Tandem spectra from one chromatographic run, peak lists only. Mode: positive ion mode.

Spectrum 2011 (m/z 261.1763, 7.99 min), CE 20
# Ion m/z|Height
118.0866|27
144.1015|100

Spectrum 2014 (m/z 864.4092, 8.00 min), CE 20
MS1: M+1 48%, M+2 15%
# Ion m/z|Height
418.1931|6
489.2337|7
576.2675|7
577.2701|3
633.2875|4
690.3075|5
747.3405|5
864.4113|100

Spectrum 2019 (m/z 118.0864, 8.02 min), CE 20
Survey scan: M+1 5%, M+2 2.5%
# Ion m/z|Height
72.0815|4
118.0867|100

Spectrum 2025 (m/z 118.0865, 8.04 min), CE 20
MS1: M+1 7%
# Ion m/z|Height
118.0866|100

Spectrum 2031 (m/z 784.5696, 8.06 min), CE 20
# Ion m/z|Height
184.0730|100
782.5703|34

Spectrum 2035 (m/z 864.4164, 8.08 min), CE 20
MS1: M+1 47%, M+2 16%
# Ion m/z|Height
418.1973|8
447.2263|3
489.2339|5
576.2678|7
633.2891|5
690.3097|5
747.3399|3
864.4114|100

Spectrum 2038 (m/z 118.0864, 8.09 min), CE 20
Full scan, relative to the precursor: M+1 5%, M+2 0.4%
# Ion m/z|Height
118.0867|100

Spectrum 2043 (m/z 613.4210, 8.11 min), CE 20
# Ion m/z|Height
496.3424|100
497.3434|48
613.4180|56

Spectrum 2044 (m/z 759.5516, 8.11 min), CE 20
# Ion m/z|Height
184.0731|100
185.0771|7

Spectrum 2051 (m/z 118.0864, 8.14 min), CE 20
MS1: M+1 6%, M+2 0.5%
# Ion m/z|Height
118.0867|100

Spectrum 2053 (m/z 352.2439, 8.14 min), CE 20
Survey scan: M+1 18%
# Ion m/z|Height
118.0867|100
119.0898|7
235.1649|37
236.1673|4

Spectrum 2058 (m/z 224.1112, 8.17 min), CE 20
# Ion m/z|Height
98.0598|63
126.0543|83
138.0559|100
144.0662|83

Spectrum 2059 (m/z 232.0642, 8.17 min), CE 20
# Ion m/z|Height
118.0866|100

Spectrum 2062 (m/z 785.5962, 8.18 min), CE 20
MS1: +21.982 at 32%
# Ion m/z|Height
184.0734|100
782.5678|12
783.5760|22
785.5912|27

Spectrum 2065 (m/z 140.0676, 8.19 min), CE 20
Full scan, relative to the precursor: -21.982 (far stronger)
# Ion m/z|Height
140.0681|100

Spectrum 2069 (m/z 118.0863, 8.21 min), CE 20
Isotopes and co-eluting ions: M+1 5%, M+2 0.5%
# Ion m/z|Height
118.0866|100

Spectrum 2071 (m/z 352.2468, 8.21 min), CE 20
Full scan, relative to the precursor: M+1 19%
# Ion m/z|Height
118.0864|100
119.0892|6
235.1643|33

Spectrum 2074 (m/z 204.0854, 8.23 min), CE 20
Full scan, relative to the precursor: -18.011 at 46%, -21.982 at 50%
# Ion m/z|Height
84.0449|100
138.0561|70

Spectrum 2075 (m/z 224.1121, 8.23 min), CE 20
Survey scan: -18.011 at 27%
# Ion m/z|Height
98.0595|62
138.0557|100
144.0649|57

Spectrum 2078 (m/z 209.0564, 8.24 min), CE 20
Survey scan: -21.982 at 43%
# Ion m/z|Height
125.0356|100

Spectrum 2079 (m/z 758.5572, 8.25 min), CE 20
# Ion m/z|Height
184.0730|100
185.0759|6
756.5598|6

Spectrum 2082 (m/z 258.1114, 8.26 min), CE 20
# Ion m/z|Height
84.0447|16
118.0865|46
144.1017|100

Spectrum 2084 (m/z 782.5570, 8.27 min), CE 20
# Ion m/z|Height
118.0867|12
184.0729|100
185.0758|9

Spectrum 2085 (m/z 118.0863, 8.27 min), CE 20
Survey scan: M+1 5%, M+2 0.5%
# Ion m/z|Height
118.0868|100

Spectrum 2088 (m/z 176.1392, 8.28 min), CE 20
# Ion m/z|Height
118.0865|100

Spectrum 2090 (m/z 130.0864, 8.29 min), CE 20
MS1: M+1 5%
# Ion m/z|Height
84.0809|100
130.0870|11

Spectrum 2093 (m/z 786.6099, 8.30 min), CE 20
# Ion m/z|Height
184.0727|100
783.5753|7
784.5877|56
786.6000|93

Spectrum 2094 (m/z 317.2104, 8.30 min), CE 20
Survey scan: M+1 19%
# Ion m/z|Height
84.0811|100
254.1776|10
315.2332|9
317.2076|53

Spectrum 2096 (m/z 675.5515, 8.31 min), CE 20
# Ion m/z|Height
184.0735|100

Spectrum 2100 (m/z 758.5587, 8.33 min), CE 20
# Ion m/z|Height
184.0732|100
185.0772|5
756.5574|5

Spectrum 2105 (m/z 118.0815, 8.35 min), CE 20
# Ion m/z|Height
72.0806|100

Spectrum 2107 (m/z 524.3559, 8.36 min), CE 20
# Ion m/z|Height
104.1074|93
105.1113|10
184.0729|100
185.0753|7
506.3623|9
522.3550|58

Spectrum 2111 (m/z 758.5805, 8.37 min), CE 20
# Ion m/z|Height
184.0730|72
185.0757|3
756.5531|3
758.5716|100

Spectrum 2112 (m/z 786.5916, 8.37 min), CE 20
# Ion m/z|Height
184.0734|100
185.0777|7
783.5755|10
784.5858|58
786.6016|88

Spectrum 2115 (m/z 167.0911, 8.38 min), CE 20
# Ion m/z|Height
103.0552|33
120.0812|100

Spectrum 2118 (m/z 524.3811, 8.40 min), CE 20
# Ion m/z|Height
86.0964|4
104.1074|86
105.1097|6
184.0728|100
185.0750|6
506.3604|6
522.3549|59

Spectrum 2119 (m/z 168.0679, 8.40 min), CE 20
# Ion m/z|Height
120.0814|100
168.0683|84

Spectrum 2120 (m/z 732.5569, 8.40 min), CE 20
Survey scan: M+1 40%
# Ion m/z|Height
184.0725|100
730.6028|13
732.5538|40

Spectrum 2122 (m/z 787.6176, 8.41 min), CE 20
# Ion m/z|Height
184.0730|100
185.0773|8
784.5890|25
785.5927|36

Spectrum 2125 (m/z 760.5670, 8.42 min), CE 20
# Ion m/z|Height
184.0732|89
185.0765|8
758.5707|100

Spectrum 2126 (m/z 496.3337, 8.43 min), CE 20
# Ion m/z|Height
86.0961|2
104.1076|47
105.1115|3
184.0732|50
185.0765|2
313.2745|2
478.3303|5
496.3411|100

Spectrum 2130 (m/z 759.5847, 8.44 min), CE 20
# Ion m/z|Height
184.0729|100
185.0755|6

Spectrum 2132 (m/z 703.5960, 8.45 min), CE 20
# Ion m/z|Height
184.0731|100
185.0765|7
701.5602|14

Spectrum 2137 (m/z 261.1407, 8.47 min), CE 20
# Ion m/z|Height
84.0439|100
86.0964|100

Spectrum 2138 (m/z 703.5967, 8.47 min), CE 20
# Ion m/z|Height
184.0730|100
701.5610|16

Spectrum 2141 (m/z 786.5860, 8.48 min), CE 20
# Ion m/z|Height
184.0731|100
185.0780|7
783.5763|8
784.5864|64

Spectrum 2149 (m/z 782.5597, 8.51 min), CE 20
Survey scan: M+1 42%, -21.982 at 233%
# Ion m/z|Height
184.0732|100
782.5687|57

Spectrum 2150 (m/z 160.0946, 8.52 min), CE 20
# Ion m/z|Height
88.0760|27
160.0974|100

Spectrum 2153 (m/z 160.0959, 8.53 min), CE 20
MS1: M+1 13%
# Ion m/z|Height
88.0754|39
160.0972|100

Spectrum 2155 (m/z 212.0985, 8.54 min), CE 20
# Ion m/z|Height
212.0948|100

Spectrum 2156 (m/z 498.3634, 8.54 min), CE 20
# Ion m/z|Height
86.0970|5
104.1076|48
184.0733|54
185.0766|5
478.3294|7
496.3410|100

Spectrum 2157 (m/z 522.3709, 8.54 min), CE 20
# Ion m/z|Height
104.1076|94
105.1109|6
184.0731|100
185.0764|5
506.3676|6
520.3411|52

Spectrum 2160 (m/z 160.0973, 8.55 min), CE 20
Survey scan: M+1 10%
# Ion m/z|Height
88.0758|27
160.0969|100

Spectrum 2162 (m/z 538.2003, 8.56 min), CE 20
# Ion m/z|Height
221.0800|100

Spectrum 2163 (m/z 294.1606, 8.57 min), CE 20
# Ion m/z|Height
84.0450|32
120.0810|100
132.1023|45
166.0877|63

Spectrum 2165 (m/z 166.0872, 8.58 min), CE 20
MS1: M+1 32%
# Ion m/z|Height
103.0532|33
120.0805|100

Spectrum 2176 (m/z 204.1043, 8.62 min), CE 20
# Ion m/z|Height
204.1035|100

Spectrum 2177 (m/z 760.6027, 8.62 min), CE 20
# Ion m/z|Height
184.0731|89
185.0761|6
758.5706|100

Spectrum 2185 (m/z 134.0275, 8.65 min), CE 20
# Ion m/z|Height
88.0223|100

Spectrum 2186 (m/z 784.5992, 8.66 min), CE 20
# Ion m/z|Height
184.0731|100
185.0795|6
782.5712|36

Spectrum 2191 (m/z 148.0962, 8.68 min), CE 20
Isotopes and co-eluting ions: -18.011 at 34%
# Ion m/z|Height
102.0551|100

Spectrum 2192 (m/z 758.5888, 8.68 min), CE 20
# Ion m/z|Height
184.0730|100
185.0766|6
756.5539|5

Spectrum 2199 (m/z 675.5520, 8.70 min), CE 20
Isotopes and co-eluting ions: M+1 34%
# Ion m/z|Height
184.0719|100
675.5439|59

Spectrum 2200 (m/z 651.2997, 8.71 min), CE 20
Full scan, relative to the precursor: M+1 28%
# Ion m/z|Height
447.2261|44
651.2966|100

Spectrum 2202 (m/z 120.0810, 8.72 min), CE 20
# Ion m/z|Height
118.0873|100

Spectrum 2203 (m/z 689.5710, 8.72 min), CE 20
# Ion m/z|Height
184.0729|100
689.5611|44

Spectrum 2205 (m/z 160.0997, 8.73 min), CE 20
# Ion m/z|Height
88.0759|35
114.1288|3
160.0970|100

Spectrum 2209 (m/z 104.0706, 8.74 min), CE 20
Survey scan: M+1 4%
# Ion m/z|Height
104.0712|100

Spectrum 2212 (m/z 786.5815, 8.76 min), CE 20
# Ion m/z|Height
184.0728|100
185.0755|8
783.5748|8
784.5840|49

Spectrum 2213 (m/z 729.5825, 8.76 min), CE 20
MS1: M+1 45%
# Ion m/z|Height
184.0727|100

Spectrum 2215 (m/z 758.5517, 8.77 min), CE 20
# Ion m/z|Height
184.0730|100
185.0761|6

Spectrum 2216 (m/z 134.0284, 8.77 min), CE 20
# Ion m/z|Height
88.0217|100

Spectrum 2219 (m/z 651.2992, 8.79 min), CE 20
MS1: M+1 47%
# Ion m/z|Height
376.1879|100

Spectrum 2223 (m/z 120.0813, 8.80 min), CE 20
# Ion m/z|Height
118.0871|100
120.0798|29

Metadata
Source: Homo sapiens
Mass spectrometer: Bruker Impact II QqTOF
Run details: material: serum; clinical group: decompensated NAFLD-related cirrhosis; method: HILIC; SeQuant ZIC-pHILIC Column; Bruker Impact II QqTOF; chromatography: HILIC; SeQuant ZIC-pHILIC Column
Data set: Cirrhosis-related metabolomics study
Accession: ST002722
